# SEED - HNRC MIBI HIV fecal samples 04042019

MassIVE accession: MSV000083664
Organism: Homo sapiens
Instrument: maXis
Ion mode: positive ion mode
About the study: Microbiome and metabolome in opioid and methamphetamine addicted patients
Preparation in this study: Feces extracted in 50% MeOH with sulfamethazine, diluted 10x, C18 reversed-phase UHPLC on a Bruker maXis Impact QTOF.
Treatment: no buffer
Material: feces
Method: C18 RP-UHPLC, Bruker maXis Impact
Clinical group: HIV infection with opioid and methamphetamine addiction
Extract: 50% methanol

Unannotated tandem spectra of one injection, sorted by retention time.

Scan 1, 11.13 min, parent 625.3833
strong (>30%): 264.2656 622.0204 625.3851
medium (5-30%): 236.2346 252.2655 265.2694 282.2746 539.9999 604.5999 623.0271
weak (<5%): 558.0084 605.5942

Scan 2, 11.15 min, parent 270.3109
strong (>30%): 186.2185 270.3108
medium (5-30%): 102.1242 187.2214
weak (<5%): 64.9789

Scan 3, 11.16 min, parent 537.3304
strong (>30%): 537.3323
medium (5-30%): 282.2761 283.2795 299.2979
weak (<5%): 80.9462 158.9607 256.2576 381.7947

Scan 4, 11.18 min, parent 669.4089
strong (>30%): 669.4087
medium (5-30%): 158.9668 226.9498
weak (<5%): 216.9193

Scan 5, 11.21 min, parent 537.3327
strong (>30%): 537.3315
medium (5-30%): 282.2774
weak (<5%): 80.9459 158.9605 216.9155 226.9450 281.2851 283.2769 299.3072 425.2074

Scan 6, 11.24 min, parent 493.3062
strong (>30%): 493.3062
medium (5-30%): 90.9768
weak (<5%): 158.9584 187.0320

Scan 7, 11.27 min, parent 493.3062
strong (>30%): 493.3052
medium (5-30%): 90.9733 158.9585
weak (<5%): 161.0172 453.3256

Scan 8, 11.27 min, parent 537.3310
strong (>30%): 282.2753 537.3312
medium (5-30%): 281.2903 283.2821 299.3008
weak (<5%): 80.9455 200.9479 363.7837

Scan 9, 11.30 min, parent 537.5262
strong (>30%): 282.2748
medium (5-30%): 281.2902 283.2771 299.2997 300.3002

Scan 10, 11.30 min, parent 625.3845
strong (>30%): 622.0187 625.3823
medium (5-30%): 477.9843 539.9968 623.0198 623.5103
weak (<5%): 558.0070

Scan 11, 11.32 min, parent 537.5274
strong (>30%): 282.2745
medium (5-30%): 281.2907 283.2785 299.3002
weak (<5%): 300.3039

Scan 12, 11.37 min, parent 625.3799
strong (>30%): 622.0189 625.3824
medium (5-30%): 226.9478 477.9807 540.0000 558.0056 623.0206
weak (<5%): 559.5119

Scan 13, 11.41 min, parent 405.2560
strong (>30%): 405.2562
medium (5-30%): 293.1271

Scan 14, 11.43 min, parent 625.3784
strong (>30%): 622.0195 625.3828
medium (5-30%): 539.9976 623.0195
weak (<5%): 393.9596 413.9625 455.9793

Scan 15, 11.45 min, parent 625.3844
strong (>30%): 622.0179 625.3826
medium (5-30%): 216.9179 393.9635 539.9963 623.0254
weak (<5%): 226.9479 475.9862 540.9940 558.0118

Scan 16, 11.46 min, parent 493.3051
strong (>30%): 493.3059
medium (5-30%): 90.9759 158.9601 187.0329

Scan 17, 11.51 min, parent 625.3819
strong (>30%): 622.0186 625.3829
medium (5-30%): 226.9455 477.9758 539.9993 558.0019 623.0212
weak (<5%): 216.9206

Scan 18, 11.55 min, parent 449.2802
strong (>30%): 449.2784
medium (5-30%): 90.9742 158.9608 187.0316
weak (<5%): 216.9169

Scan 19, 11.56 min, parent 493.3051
strong (>30%): 493.3059
weak (<5%): 90.9745 158.9572 491.2767

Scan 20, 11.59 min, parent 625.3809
strong (>30%): 622.0167 625.3802
medium (5-30%): 539.9969 623.0202
weak (<5%): 158.9614 477.9858

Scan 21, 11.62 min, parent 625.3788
strong (>30%): 622.0167 625.3808
medium (5-30%): 216.9182 226.9441 477.9822 539.9977 623.0214
weak (<5%): 455.9778

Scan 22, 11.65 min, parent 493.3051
strong (>30%): 493.3042
medium (5-30%): 90.9729
weak (<5%): 318.7858 491.2803

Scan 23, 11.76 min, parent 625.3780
strong (>30%): 622.0148 625.3782
medium (5-30%): 539.9929 623.0222
weak (<5%): 216.9202 393.9660 558.0099

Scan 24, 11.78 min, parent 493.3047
strong (>30%): 493.3030
medium (5-30%): 90.9747 158.9547 187.0320
weak (<5%): 226.9497

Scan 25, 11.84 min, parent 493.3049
strong (>30%): 493.3044
medium (5-30%): 90.9761 187.0341

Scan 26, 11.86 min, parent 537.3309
strong (>30%): 537.3293
medium (5-30%): 282.2715
weak (<5%): 129.9825 256.2544 283.2761 299.3006 343.2156

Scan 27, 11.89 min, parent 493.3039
strong (>30%): 493.3043
medium (5-30%): 90.9741
weak (<5%): 64.9764 162.0484 187.0314

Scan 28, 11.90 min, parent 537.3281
strong (>30%): 537.3296
medium (5-30%): 282.2741 299.3004
weak (<5%): 131.0852 143.0821 283.2755

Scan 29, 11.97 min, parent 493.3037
strong (>30%): 493.3039
medium (5-30%): 158.9578
weak (<5%): 90.9735 184.8840 187.0311 226.9429 318.7825

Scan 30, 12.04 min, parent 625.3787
strong (>30%): 622.0176
medium (5-30%): 158.9617 539.9997 558.0106 606.6067 623.0211 625.3831
weak (<5%): 477.9838

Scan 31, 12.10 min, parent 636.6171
strong (>30%): 264.2650
medium (5-30%): 158.9610 200.9487 216.9173 226.9464 252.2642 265.2674 282.2762 604.3288 604.8273 633.3242 634.3387
weak (<5%): 250.2495 603.8217 618.6087

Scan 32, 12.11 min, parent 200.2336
strong (>30%): 200.2334
medium (5-30%): 116.1402
weak (<5%): 91.0511 159.0895 184.1097 188.0362

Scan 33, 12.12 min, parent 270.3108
strong (>30%): 186.2179 270.3103
weak (<5%): 102.1259 149.0708 158.1860 172.0838 187.2214 230.1345

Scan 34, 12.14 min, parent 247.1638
strong (>30%): 124.0850
medium (5-30%): 107.0589 125.0876 148.0852 165.1094
